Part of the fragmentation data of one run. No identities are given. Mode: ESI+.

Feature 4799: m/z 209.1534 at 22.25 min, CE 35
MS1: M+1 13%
strong (>30%): 151.073 167.096
medium (5-30%): 83.016 109.067 152.136 168.089
weak (<5%): 107.111 123.047 133.048 173.152

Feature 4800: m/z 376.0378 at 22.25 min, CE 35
strong (>30%): 307.940
medium (5-30%): 308.954

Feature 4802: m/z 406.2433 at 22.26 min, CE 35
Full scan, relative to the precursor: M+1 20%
strong (>30%): 209.130
medium (5-30%): 226.987
weak (<5%): 151.117 167.100 388.855

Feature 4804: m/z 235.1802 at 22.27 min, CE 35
strong (>30%): 86.003
medium (5-30%): 87.073

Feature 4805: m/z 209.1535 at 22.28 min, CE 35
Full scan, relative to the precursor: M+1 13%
strong (>30%): 151.092 167.127
medium (5-30%): 83.027 109.140 152.121 168.140
weak (<5%): 107.067 123.094 133.084 149.067 173.136

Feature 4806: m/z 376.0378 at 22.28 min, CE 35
strong (>30%): 307.967
weak (<5%): 308.932

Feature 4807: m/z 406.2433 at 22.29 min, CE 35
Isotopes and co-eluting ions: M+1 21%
strong (>30%): 209.097
medium (5-30%): 226.990
weak (<5%): 151.115 167.209 388.955

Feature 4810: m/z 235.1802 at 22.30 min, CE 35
strong (>30%): 86.023
medium (5-30%): 87.056

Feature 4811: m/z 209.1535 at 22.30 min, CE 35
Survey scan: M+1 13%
strong (>30%): 151.096 167.070
medium (5-30%): 83.041 109.123 168.155
weak (<5%): 107.122 133.111 149.126 152.120 173.195

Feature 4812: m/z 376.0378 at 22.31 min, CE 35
strong (>30%): 307.926
weak (<5%): 309.000

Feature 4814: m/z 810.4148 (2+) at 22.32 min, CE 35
strong (>30%): 679.947 736.281 1164.465
medium (5-30%): 665.968 722.503 736.892 787.946 792.847 793.523 994.330 1065.447 1165.488 1221.434
weak (<5%): 308.172 727.559 801.973 1222.682

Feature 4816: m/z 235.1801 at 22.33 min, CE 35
strong (>30%): 86.058
medium (5-30%): 87.102

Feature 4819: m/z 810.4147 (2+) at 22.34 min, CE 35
strong (>30%): 679.769 680.515 736.324 737.005
medium (5-30%): 665.852 666.559 722.376 723.110 727.612 787.844 788.524 793.654 994.380 1065.417 1066.383 1164.468 1165.489 1221.501 1222.545
weak (<5%): 308.126 456.193 538.230 728.697 792.843 995.333 1166.482

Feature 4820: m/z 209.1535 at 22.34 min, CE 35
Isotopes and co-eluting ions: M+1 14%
strong (>30%): 151.091 167.092
medium (5-30%): 83.022 109.126
weak (<5%): 107.116 123.065 133.132 149.083 173.209

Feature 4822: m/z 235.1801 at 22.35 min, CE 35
strong (>30%): 86.020
medium (5-30%): 87.062

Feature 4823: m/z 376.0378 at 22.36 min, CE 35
strong (>30%): 307.942
medium (5-30%): 309.052

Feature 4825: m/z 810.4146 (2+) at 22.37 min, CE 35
strong (>30%): 680.042 736.362 737.072
medium (5-30%): 666.079 680.942 722.397 723.128 727.668 787.797 788.515 793.639 994.391 1065.454 1066.399 1164.481 1165.507 1221.516 1222.556
weak (<5%): 308.168 456.206 538.211 792.852 1166.444 1358.606

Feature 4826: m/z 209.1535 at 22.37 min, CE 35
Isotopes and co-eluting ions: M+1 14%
strong (>30%): 151.200 167.088
medium (5-30%): 83.007
weak (<5%): 109.140 123.155 133.059 149.110 173.187 191.034

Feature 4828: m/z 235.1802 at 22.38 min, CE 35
strong (>30%): 86.060
weak (<5%): 87.025

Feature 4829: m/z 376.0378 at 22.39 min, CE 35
strong (>30%): 307.976
weak (<5%): 308.909

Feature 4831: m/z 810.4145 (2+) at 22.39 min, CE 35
strong (>30%): 679.723 680.422 736.298 737.005 1164.460
medium (5-30%): 308.152 666.072 722.356 723.120 727.404 728.026 787.805 788.554 793.157 794.078 994.373 1065.435 1066.384 1165.542 1166.653 1221.409 1222.531
weak (<5%): 439.034 671.216 681.450 780.220 995.451 1358.644

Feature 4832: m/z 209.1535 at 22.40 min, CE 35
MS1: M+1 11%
strong (>30%): 151.043 167.067
medium (5-30%): 83.089 97.115 109.124 191.039
weak (<5%): 107.062 123.112 149.187 168.030 173.166

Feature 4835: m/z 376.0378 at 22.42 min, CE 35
strong (>30%): 307.897
medium (5-30%): 308.972

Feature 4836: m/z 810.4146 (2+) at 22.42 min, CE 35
strong (>30%): 680.049 736.565
medium (5-30%): 666.081 680.982 722.306 722.971 737.490 788.058 793.183 1065.468 1164.392 1165.531 1221.538 1222.535
weak (<5%): 667.011 727.668 788.810 994.313 1066.463 1166.516

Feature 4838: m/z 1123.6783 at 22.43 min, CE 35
strong (>30%): 1065.564
medium (5-30%): 994.524 1105.585
weak (<5%): 1037.553 1095.616

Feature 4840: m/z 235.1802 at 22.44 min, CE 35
strong (>30%): 86.042
weak (<5%): 87.149

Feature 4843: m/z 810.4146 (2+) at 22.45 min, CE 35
strong (>30%): 679.784 680.504 736.286 736.995 1164.394
medium (5-30%): 666.089 722.378 723.101 727.708 787.794 788.540 793.075 793.747 994.371 1065.424 1066.461 1165.453 1166.517 1221.550 1222.525
weak (<5%): 308.202 439.199 666.992 728.664 995.361

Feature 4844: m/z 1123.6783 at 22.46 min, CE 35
strong (>30%): 1065.587
medium (5-30%): 994.477 1105.591
weak (<5%): 1037.580 1095.563

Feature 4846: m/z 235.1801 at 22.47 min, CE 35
strong (>30%): 86.025
medium (5-30%): 87.125

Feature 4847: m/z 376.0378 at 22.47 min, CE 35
strong (>30%): 307.937
medium (5-30%): 308.901

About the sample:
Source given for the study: Cucurbita maxima
Instrument: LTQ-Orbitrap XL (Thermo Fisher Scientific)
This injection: treatment: boiled; isolate: KDRI2022_SE67_CM0001; organism: Cucurbita maxima; tissue: fruit
Study: LC-MS analysis of boiled squash
